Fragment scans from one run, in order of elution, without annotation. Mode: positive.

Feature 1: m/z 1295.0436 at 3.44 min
# Intense [> 25 %]
844.3727, 845.3764, 454.2318, 528.1884
# Moderate [5–25 %]
444.1636, 1292.5132, 827.3488, 784.3385, 826.3585, 972.4323, 846.3600, 717.2794, 1293.0120, 561.2521, 568.2780, 185.0913, 656.2616, 317.1830, 828.3442, 1295.0408, 315.1259, 455.2508, 673.2555, 727.2894, 339.1989, 1292.6985, 913.3965, 256.1249

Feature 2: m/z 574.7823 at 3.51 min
# Intense [> 25 %]
193.0971, 136.0762, 156.0750, 221.0921, 129.1012, 278.1104, 137.0794
# Moderate [5–25 %]
187.1451, 194.1020, 226.0770, 157.0989, 238.1276, 110.0695, 339.1293, 197.1243, 141.0707, 143.1155, 243.1111, 205.0981, 535.2774, 116.0721, 336.1562, 222.0913, 380.1573, 169.0600, 254.1479, 274.0984, 307.1374

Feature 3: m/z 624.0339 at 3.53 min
# Intense [> 25 %]
622.0294
# Moderate [5–25 %]
540.0064, 477.9875
# Faint [≤ 5 %]
475.9936, 558.0148, 393.9702, 624.0316, 455.9835, 413.9744, 415.9725

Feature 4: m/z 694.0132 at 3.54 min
# Intense [> 25 %]
316.1142, 227.0659, 387.1505, 187.0699, 245.0756, 286.1042, 143.1172, 129.1034
# Moderate [5–25 %]
288.1181, 517.3325, 258.1447, 286.1393, 317.1148, 404.2477, 622.0284, 258.1067, 187.1068, 144.0625, 373.1386, 520.1865, 189.0868, 276.1575, 217.0822, 388.1552, 304.1108, 199.0727, 502.1759, 431.2100

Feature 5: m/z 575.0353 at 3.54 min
# Intense [> 25 %]
193.0975, 156.0766, 136.0743, 129.1004, 221.0908, 110.0716
# Moderate [5–25 %]
187.1463, 158.0905, 137.0773, 120.0792, 258.1457, 194.0931, 432.1968, 157.0744, 205.0937, 215.0748, 119.0492, 526.2043, 284.1693, 186.0877, 152.0358, 269.1209, 311.1421, 120.0510, 391.6678, 524.2725, 131.0862, 199.1403

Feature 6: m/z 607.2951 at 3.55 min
# Intense [> 25 %]
136.0748, 193.0956, 285.1212, 137.0772, 231.1177
# Moderate [5–25 %]
194.1009, 172.0805, 326.1472, 187.0689, 110.0720, 221.0890, 129.1019, 432.2131, 156.0728, 311.1359, 201.1209, 413.2194, 475.2531, 584.3185, 583.3213, 418.1801, 202.1253, 244.1203, 243.1101, 266.1200, 222.0936, 236.1592, 169.0586

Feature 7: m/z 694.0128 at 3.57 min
# Intense [> 25 %]
316.1098, 227.0667, 245.0751, 387.1462
# Moderate [5–25 %]
143.1200, 276.1547, 304.1111, 258.1506, 175.0697, 538.8201, 280.1650, 443.2030, 171.0753, 171.1159, 646.3635, 286.1312, 129.1008, 397.1341, 486.2169, 258.1061, 167.0787, 378.4255, 187.1083, 336.9341, 478.9614, 440.2541, 519.3213, 632.3810

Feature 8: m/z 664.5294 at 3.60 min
# Intense [> 25 %]
185.0909, 213.0855, 622.0248, 131.1164, 467.1407, 171.0756, 152.0564, 132.1015, 196.0559, 129.1016
# Moderate [5–25 %]
225.1324, 183.1523, 129.1196, 201.1306, 181.0591, 203.1006, 326.1729, 448.6723, 143.1202, 551.2508, 623.0263, 379.1226, 203.1394, 341.2020, 605.7578, 245.0715, 601.7671, 153.0643

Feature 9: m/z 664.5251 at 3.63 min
# Intense [> 25 %]
622.0271, 129.1035, 171.0768, 213.0899, 196.0581, 185.0921, 241.0928, 185.1619, 512.2930, 132.1004, 167.0786, 326.1690, 242.1477, 371.2393, 186.0932
# Moderate [5–25 %]
216.0927, 181.0635, 173.0938, 243.1106, 280.1248, 296.1942, 297.1971, 452.2088, 228.0699, 395.1374, 536.8743, 268.1671, 526.9370

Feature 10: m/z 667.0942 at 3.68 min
# Intense [> 25 %]
622.0294, 187.0742, 245.0734, 136.0721, 159.0739, 623.0298, 213.0860
# Moderate [5–25 %]
148.0618, 227.0652, 511.1944, 289.1130, 453.2775, 316.1083, 257.2039, 217.0817, 169.0938, 387.1481, 129.1008, 144.0632, 270.1001, 424.7665, 486.2719, 317.1180, 605.2192, 259.0811, 385.1607, 539.9316, 379.1963

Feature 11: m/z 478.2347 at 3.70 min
# Intense [> 25 %]
129.1020, 213.0857, 226.1167
# Moderate [5–25 %]
215.1382, 120.0805, 209.0914, 240.1309, 362.2399, 185.0953, 234.1414, 130.1060, 201.0839, 155.0818, 130.0832, 199.1074, 104.0481, 173.0918, 344.1273, 313.1490, 247.0702, 141.1045, 411.1849, 250.1184, 416.2079, 457.2076, 283.1528, 157.0592, 147.1104

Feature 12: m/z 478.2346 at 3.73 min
# Intense [> 25 %]
129.1020
# Moderate [5–25 %]
213.0859, 209.0917, 226.1173, 244.1293, 240.1349, 185.0912, 362.2352, 147.1141, 215.1368, 167.0794, 102.0558, 197.1283, 201.0860, 214.0865, 341.1830, 391.1949, 130.1058, 130.0907, 155.0823, 173.0882, 104.0538, 139.0865, 447.1523, 199.1060, 219.0813, 227.0682, 332.1220

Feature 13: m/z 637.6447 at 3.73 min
# Intense [> 25 %]
129.1017, 226.1165
# Moderate [5–25 %]
213.0863, 637.6442, 544.1989, 585.2498, 234.1405, 209.0931, 130.0485, 635.5944, 344.1273, 203.0879, 243.1347, 110.0709, 200.1447, 227.0656, 376.7133, 624.3320, 363.2474, 458.6917, 362.2378, 432.7301, 175.0924, 400.2018, 167.0795, 198.1206, 136.0736, 391.2054

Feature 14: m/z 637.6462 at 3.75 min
# Intense [> 25 %]
129.1022, 637.6412, 344.1255, 624.3137, 213.0867, 157.0991
# Moderate [5–25 %]
110.0723, 136.0741, 147.1116, 415.1530, 214.0890, 516.2161, 273.1768, 244.1286, 263.1038, 433.2226, 586.2559, 602.0377, 98.0293, 390.2118, 141.0737, 446.1924, 624.3482, 216.1375, 416.1883, 204.9920, 631.3046, 201.0786

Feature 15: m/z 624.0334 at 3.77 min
# Intense [> 25 %]
622.0291
# Moderate [5–25 %]
540.0049
# Faint [≤ 5 %]
477.9889, 558.0144, 393.9705, 455.9856, 413.9767, 475.9916

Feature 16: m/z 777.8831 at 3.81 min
# Intense [> 25 %]
316.1118, 227.0660, 387.1532, 245.0719, 133.0599, 244.0862, 187.0704, 129.0997, 258.1083
# Moderate [5–25 %]
228.0690, 259.0945, 288.1158, 143.1200, 229.1169, 446.2162, 270.1150, 268.1272, 486.2190, 199.0705, 189.0903, 286.1064, 173.0870, 633.2582, 317.1141, 262.0994, 216.1079, 298.1070, 341.1463

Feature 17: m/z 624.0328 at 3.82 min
# Intense [> 25 %]
622.0292
# Moderate [5–25 %]
540.0056
# Faint [≤ 5 %]
477.9883, 558.0158, 415.9742, 393.9738, 624.0312, 475.9971, 455.9862

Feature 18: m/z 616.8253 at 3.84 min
# Intense [> 25 %]
312.1132, 129.1001, 262.1507, 217.0833, 175.1165, 616.8323, 197.0893, 171.0742, 346.1263, 157.1272, 130.1029, 254.1213, 198.0833, 245.0717, 235.1449, 330.1260, 590.3563, 136.0776, 256.0942, 560.3013, 560.7963, 443.2195, 425.1848, 114.0553, 216.1401, 243.1299, 427.1940, 570.4850

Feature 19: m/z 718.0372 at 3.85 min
# Intense [> 25 %]
129.1021, 240.1307, 226.1191, 213.0847
# Moderate [5–25 %]
260.1944, 718.0388, 344.1257, 185.0934, 244.1256, 130.0843, 355.1600, 535.7773, 230.1078, 694.2691, 245.1235, 587.2562, 227.0640, 243.1333, 588.3098, 258.1410, 337.1488, 393.6750, 545.2120, 573.2999, 684.8569, 381.1558, 666.5898, 209.0908

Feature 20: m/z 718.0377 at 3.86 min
# Intense [> 25 %]
129.1008, 213.0861
# Moderate [5–25 %]
216.1329, 240.1289, 603.4200, 241.1490, 244.1323, 344.1255, 394.6825, 585.2463, 226.1211, 130.0484, 345.1703, 708.6110, 147.1121, 563.4429, 442.1935, 701.4099, 505.2585, 519.2988, 611.3347, 198.1248, 415.1645, 639.1363, 413.6786, 615.7912, 175.1160, 201.1236

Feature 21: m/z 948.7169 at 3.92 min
# Intense [> 25 %]
316.1137, 387.1490, 227.0660, 288.1194, 245.0759, 301.1472
# Moderate [5–25 %]
317.1119, 258.1028, 948.7120, 133.0615, 130.0494, 143.1140, 345.1322, 388.1508, 217.0855, 288.1628, 486.2167, 329.1327, 700.3423, 298.1042, 944.4012, 702.3013, 673.7462, 129.1029, 843.9357, 228.0848, 519.2411, 543.2676

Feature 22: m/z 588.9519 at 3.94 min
# Intense [> 25 %]
129.1024, 226.1162, 244.1256, 346.2455, 207.1108, 213.0897
# Moderate [5–25 %]
209.0962, 120.0797, 245.1369, 325.1452, 235.1079, 263.0980, 461.2686, 197.1266, 208.1143, 569.2535, 102.0566, 298.1431, 344.1306, 185.0930, 147.1137, 218.1515, 383.7040, 531.2444, 185.1285, 159.0752, 462.2678, 258.1559

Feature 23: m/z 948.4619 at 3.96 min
# Intense [> 25 %]
316.1122, 387.1503, 288.1172, 227.0667
# Moderate [5–25 %]
486.2119, 245.0785, 133.0589, 301.1494, 171.1089, 386.1964, 700.3441, 923.1088, 259.1129, 112.0370, 839.4553, 387.2079, 258.1095, 289.1243, 159.0753, 286.1346, 397.1640, 369.1545, 815.3727, 538.8176, 439.1856, 388.1614, 102.0602, 744.4156

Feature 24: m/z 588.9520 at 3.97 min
# Intense [> 25 %]
129.1018, 226.1180, 213.0853, 120.0802, 218.1513, 244.1286, 147.1107, 569.2526, 209.0909, 456.2233, 207.1121, 200.1071, 187.0684, 272.1622, 570.2659, 104.0533, 263.1361, 482.2614
# Moderate [5–25 %]
184.1041, 185.1344, 462.2175, 245.1385, 208.1148, 270.1812, 435.1866, 300.1591, 254.1133, 110.0688

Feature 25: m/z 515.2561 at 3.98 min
# Intense [> 25 %]
251.1205, 120.0806, 206.0982, 446.2638, 147.1132, 252.1258, 104.0524, 132.0822, 288.1365, 129.1015, 110.0696, 191.1161, 447.2604
# Moderate [5–25 %]
185.1263, 248.1624, 181.0968, 314.1073, 230.1480, 201.1237, 226.1191, 195.1068, 283.1447, 346.1793, 279.1144, 143.0752, 199.1089, 264.1324, 359.1793

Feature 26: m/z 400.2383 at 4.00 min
# Intense [> 25 %]
120.0818, 173.1279, 143.1175, 185.0881, 255.1461, 393.2390, 167.0801, 392.7416, 157.0948, 117.9610, 115.9610, 272.1696
# Moderate [5–25 %]
103.0503, 171.1113, 313.1965, 121.0853, 201.1287, 212.1364, 140.0812, 115.0888, 217.1335, 256.1459, 175.1227, 214.1307, 280.1666, 292.6939, 231.1551, 235.1139

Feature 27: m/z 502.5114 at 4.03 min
# Intense [> 25 %]
129.1031, 226.1192
# Moderate [5–25 %]
120.0814, 159.0744, 213.0864, 207.1117, 187.0717, 185.0949, 272.1601, 209.0933, 244.1270, 318.1116, 444.2261, 130.1069, 255.0511, 215.1410, 245.1285, 443.2576, 138.0550, 102.0592, 244.1669, 214.0865, 147.1085, 141.0654, 344.1241, 200.1385, 459.3236, 298.1467

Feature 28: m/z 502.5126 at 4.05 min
# Intense [> 25 %]
129.1014, 244.1314, 120.0797, 104.0527, 200.1402, 213.0870
# Moderate [5–25 %]
207.1123, 141.0644, 147.1152, 260.1951, 130.0842, 185.0892, 235.1029, 477.7337, 101.0734, 198.1226, 298.1388, 301.1542, 199.1107, 227.1225, 170.0515, 215.1400, 209.0891, 175.0907, 269.1587, 226.1154, 130.1059, 159.0785

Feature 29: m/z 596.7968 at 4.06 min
# Intense [> 25 %]
169.0968, 596.8032, 452.7540, 120.0829, 397.2096, 141.1022, 215.1349, 453.2607, 175.1218, 269.1255, 146.0614, 200.1404, 235.1081, 225.0997, 287.1522, 282.1826, 174.0580, 242.1480, 468.0695
# Moderate [5–25 %]
530.2963, 129.1046, 251.1230, 154.0656, 427.9184, 207.0892, 489.2458, 453.7542, 201.1232

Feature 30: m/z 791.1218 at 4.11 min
# Intense [> 25 %]
143.1177, 171.1121, 175.1170
# Moderate [5–25 %]
313.1065, 185.1298, 256.1418, 382.1979, 200.1033, 144.1205, 523.9143, 328.2054, 756.3550, 341.1336, 560.2967, 383.2180, 502.7478, 200.1342, 661.2671, 629.4030, 588.3153, 315.1595, 322.1302, 701.5775, 746.3392, 268.1606, 765.6278, 119.0522, 346.1912

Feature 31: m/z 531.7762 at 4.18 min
# Intense [> 25 %]
129.1021, 155.0817, 201.1229
# Moderate [5–25 %]
240.1329, 373.1497, 147.1115, 516.2415, 120.0791, 277.1149, 355.1417, 249.1221, 173.1275, 486.2444, 170.0871, 329.2136, 130.0892, 347.2303, 454.2327, 357.2096, 213.1213, 229.0641, 369.1847, 468.2153, 258.1623, 343.2018, 102.0564, 235.1181, 498.2354

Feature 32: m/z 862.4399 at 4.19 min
# Intense [> 25 %]
862.4428
# Moderate [5–25 %]
130.0507, 356.1605, 630.2418, 590.8228, 529.4709, 463.2764, 327.6841, 434.1720, 741.3452, 844.4175, 239.0059, 162.0821, 842.4635, 489.4670, 530.1948, 792.3053, 186.1167, 169.1326, 778.2568, 198.8439, 701.9885, 841.0956, 243.0566, 834.4286, 850.4988, 110.0250, 557.6567

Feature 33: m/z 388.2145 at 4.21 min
# Intense [> 25 %]
110.0711, 178.1345, 143.0824, 213.0852, 244.1624, 301.1903, 187.1057, 104.0549, 201.1222, 223.1524, 129.1062, 173.1292, 366.1761
# Moderate [5–25 %]
183.1085, 120.0813, 192.0790, 215.0968, 251.1478, 266.1573, 197.0966, 226.1561, 209.1301, 202.1269, 234.1229, 206.1256, 155.0794, 298.1811, 169.0912

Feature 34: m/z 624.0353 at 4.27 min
# Intense [> 25 %]
622.0286
# Moderate [5–25 %]
540.0053, 477.9880
# Faint [≤ 5 %]
558.0195, 393.9694, 455.9867, 624.0301, 541.0067, 475.9941, 331.9571

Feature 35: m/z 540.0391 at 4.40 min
# Intense [> 25 %]
120.0798, 353.9368
# Moderate [5–25 %]
177.0993, 201.1237, 398.2231, 104.0552, 407.2446, 145.0538, 357.2506, 129.1005, 288.0797, 424.2805, 255.1449, 237.1346, 505.2857, 379.1845, 426.2895, 359.1306, 186.1195, 514.8033, 110.0699, 226.1572, 159.0709, 277.1250, 280.1615, 299.0786, 229.1218, 506.7225

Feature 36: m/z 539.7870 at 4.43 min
# Intense [> 25 %]
120.0799, 325.2008
# Moderate [5–25 %]
129.1019, 485.3087, 272.1743, 308.1747, 412.1419, 172.1092, 237.1266, 209.1445, 394.2319, 200.1370, 446.8890, 157.1315, 186.9213, 314.2590, 534.1201, 407.2552, 244.0943, 157.1140, 130.0688, 328.1296, 466.5291, 494.7606, 177.0999, 224.9277, 254.1570, 284.0356

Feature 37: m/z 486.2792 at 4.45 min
# Intense [> 25 %]
129.1012, 240.1338, 209.0930, 169.1334, 120.0791, 416.2942, 139.0882, 158.0922, 136.0744, 175.1142, 197.1635, 239.1470, 288.2034, 219.1493, 197.1262, 244.1264, 249.1292, 417.2925, 173.1264, 353.2064, 222.1218, 239.1075, 399.2614
# Moderate [5–25 %]
223.1040, 357.2148, 227.1261, 370.2458, 262.1620

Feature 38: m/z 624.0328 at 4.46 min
# Intense [> 25 %]
622.0279
# Moderate [5–25 %]
540.0053, 477.9920, 558.0171
# Faint [≤ 5 %]
455.9856, 475.9937, 624.0328, 393.9679, 541.0111, 331.9528

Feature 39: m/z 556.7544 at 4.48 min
# Intense [> 25 %]
237.1213, 136.0748, 235.1187, 192.1002, 400.1559, 174.0898
# Moderate [5–25 %]
285.1353, 265.1176, 207.1232, 110.0706, 166.0614, 120.0805, 364.1729, 217.1315, 236.1178, 193.0981, 382.1515, 499.2246, 338.1943, 498.2188, 215.1360, 257.1375, 155.0798, 213.0975, 135.0649, 162.1005, 238.1280, 129.1048

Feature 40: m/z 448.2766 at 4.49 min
# Intense [> 25 %]
204.1345, 159.0912, 166.0602, 129.1010, 237.1342, 220.1078, 170.0607, 130.0640, 251.1506, 110.0704, 209.1356, 160.0925, 169.0963, 130.0881, 223.1543, 111.0759, 187.0730, 155.1107, 238.1327, 136.0779
# Moderate [5–25 %]
143.1148, 350.2193, 353.1696, 164.1162, 201.0853, 311.1743, 144.0775, 382.2128

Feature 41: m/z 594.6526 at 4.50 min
# Intense [> 25 %]
237.1317, 159.0901, 110.0703, 129.1018, 204.1324, 390.2134, 166.0613, 209.1326, 220.1033, 251.1482, 350.2140
# Moderate [5–25 %]
130.0632, 345.1934, 238.1327, 483.2629, 566.2971, 130.1078, 288.1161, 205.1352, 399.2065, 171.1138, 391.2174, 102.0535, 400.2191, 217.0843, 136.0719, 411.2249, 329.1864

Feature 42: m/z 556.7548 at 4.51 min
# Intense [> 25 %]
237.1228, 136.0776, 235.1180
# Moderate [5–25 %]
192.1020, 400.1522, 197.1383, 498.2203, 171.1119, 382.1799, 156.0781, 187.1120, 236.1237, 207.1170, 137.0805, 198.0877, 101.0699, 265.1172, 257.1376, 471.2387, 120.0838, 238.1226, 440.6878, 404.1605, 381.7929, 141.1076, 166.0570, 365.1553, 266.1630

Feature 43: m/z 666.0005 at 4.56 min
# Intense [> 25 %]
622.0297, 129.1014, 155.0844, 659.6598, 132.1027, 229.1161
# Moderate [5–25 %]
219.1339, 159.1213, 240.1401, 504.2534, 663.3030, 217.1317, 173.1307, 550.2844, 473.2394, 477.7340, 201.1243, 247.0728, 120.0800, 187.0712, 272.1272, 277.1204, 156.0782, 472.2234, 498.2379, 516.2612, 343.1671, 597.3019

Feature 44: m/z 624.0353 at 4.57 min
# Intense [> 25 %]
622.0286
# Moderate [5–25 %]
540.0053, 477.9898
# Faint [≤ 5 %]
393.9718, 558.0190, 475.9904, 624.0331, 455.9863, 331.9509

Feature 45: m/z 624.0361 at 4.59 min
# Intense [> 25 %]
622.0283
# Moderate [5–25 %]
540.0055, 477.9887
# Faint [≤ 5 %]
455.9871, 558.0159, 475.9926, 624.0317, 413.9788, 415.9718, 393.9686, 541.0108, 331.9504

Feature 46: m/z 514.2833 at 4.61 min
# Intense [> 25 %]
201.1241, 213.0861, 301.1869, 143.0803, 129.1032, 229.1188, 343.1614, 441.1980, 344.1411, 173.1300, 202.1271, 244.1622, 185.0908
# Moderate [5–25 %]
191.0809, 219.0787, 429.2806, 183.1142, 104.0532, 302.1889, 245.1669, 442.2061, 200.1401, 127.0854, 228.1365, 242.1842, 168.1111, 136.0737, 326.1727

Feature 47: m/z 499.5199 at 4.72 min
# Intense [> 25 %]
129.1005, 170.0565, 166.0598, 159.0902, 237.1342, 276.9860, 110.0707, 215.1420, 232.1303, 355.1733, 132.0784
# Moderate [5–25 %]
153.0988, 472.2709, 175.1180, 419.8886, 205.1145, 125.0699, 160.0951, 47.9380, 212.0983, 265.1026, 297.7035, 192.1077, 209.1334, 370.1359, 130.0684, 223.1393, 284.1501

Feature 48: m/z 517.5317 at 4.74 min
# Intense [> 25 %]
129.1028, 159.0904, 110.0705, 237.1335, 186.1223, 170.0584, 166.0609, 220.1084, 471.2723, 251.1485, 143.1155
# Moderate [5–25 %]
312.1548, 209.1383, 267.1776, 132.0820, 372.2037, 285.1856, 160.0894, 261.1319, 204.0997, 169.0946, 124.0400, 400.2399, 240.1376, 244.1271, 238.1407, 488.2711, 120.0818

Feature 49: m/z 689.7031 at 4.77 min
# Intense [> 25 %]
237.1359, 166.0604, 129.1011, 159.0883, 110.0715, 220.1073, 209.1378, 186.1215, 350.2195, 251.1505
# Moderate [5–25 %]
689.7039, 431.2686, 372.1990, 471.2635, 518.7662, 187.0692, 217.0801, 130.0662, 419.7199, 355.1795, 356.1718, 501.2438, 214.1184, 373.2005, 519.2918, 568.8055, 382.2174, 555.3080

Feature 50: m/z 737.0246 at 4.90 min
# Intense [> 25 %]
136.0741, 644.0118, 120.0785, 332.1228, 283.1410, 374.1238, 137.0778, 282.1774, 407.1566, 129.1035, 350.2275, 199.1072
# Moderate [5–25 %]
183.1180, 616.3745, 311.1403, 537.2556, 386.1419, 666.8319, 514.1989, 353.1902, 304.1199, 480.2271, 546.2208, 215.1041, 272.1629, 628.3417, 320.1214, 607.2653

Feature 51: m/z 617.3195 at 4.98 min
# Intense [> 25 %]
477.9858, 237.1333, 539.9957, 159.0871, 186.1283, 467.2173, 129.1049, 197.1352, 201.1227, 558.0123, 224.1524, 169.0980, 195.0817, 175.1089, 453.2536, 187.1056, 187.0710, 205.1042, 185.1569, 120.0796, 267.1773, 209.9772, 336.1891, 467.1786, 417.1470, 121.0825, 186.0868, 283.1442

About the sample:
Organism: Mus musculus
Acquired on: maXis
Study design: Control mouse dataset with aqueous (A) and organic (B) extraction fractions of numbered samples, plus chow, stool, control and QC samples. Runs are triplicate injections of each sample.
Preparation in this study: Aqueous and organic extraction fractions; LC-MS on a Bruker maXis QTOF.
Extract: aqueous
Dataset: Mouse dataset
Tags: Mouse
